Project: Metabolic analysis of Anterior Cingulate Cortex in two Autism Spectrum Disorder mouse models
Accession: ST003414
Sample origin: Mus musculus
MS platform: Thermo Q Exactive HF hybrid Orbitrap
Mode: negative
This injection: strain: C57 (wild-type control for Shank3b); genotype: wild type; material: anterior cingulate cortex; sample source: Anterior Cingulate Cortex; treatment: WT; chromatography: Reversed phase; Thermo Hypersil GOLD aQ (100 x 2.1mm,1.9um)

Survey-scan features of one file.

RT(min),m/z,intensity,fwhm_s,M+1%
14.93,537.4903,7.5e5,3,-
14.93,349.2240,7.3e5,4,-
14.93,652.2937,6.5e5,5,-
14.93,417.2417,6.4e5,4,-
14.93,559.4727,5.8e5,3,-
14.93,817.5810,4.6e5,4,-
14.93,548.4067,4.1e5,4,-
14.93,747.5207,4.1e5,6,-
14.93,951.4707,3.5e5,3,-
14.93,145.0916,3.2e5,3,-
14.93,522.2848,2.5e5,3,-
14.94,293.2496,1.1e6,4,-
14.94,384.3128,9.8e5,4,-
14.94,630.3791,6.3e5,4,-
14.94,662.3662,2.9e5,3,-
14.96,489.2794,7.7e5,7,-
14.96,610.4278,2.7e5,3,-
14.97,282.9053,7.7e5,4,-
14.99,364.2557,8.7e5,7,-
14.99,344.2699,6.5e5,7,-
14.99,459.2089,6.4e5,7,-
14.99,729.3839,6.1e5,7,-
14.99,469.2255,5.0e5,6,-
14.99,151.0203,4.7e5,8,-
14.99,141.9290,3.9e5,73,-
14.99,493.1575,3.3e5,3,-
14.99,454.1959,1.0e6,4,-
14.99,306.0468,1.0e6,7,-
14.99,380.1915,1.0e6,5,-
14.99,444.2814,1.0e6,3,-
14.99,305.0495,1.0e6,7,-
14.99,753.4665,9.1e5,4,-
14.99,530.2988,9.0e5,3,-
14.99,230.9396,8.1e5,5,-
14.99,445.2755,8.1e5,3,-
14.99,264.0344,7.6e5,7,-
14.99,100.9263,7.6e5,12,-
14.99,340.2866,7.4e5,5,-
14.99,132.0133,7.3e5,7,-
14.99,479.1415,7.0e5,5,-
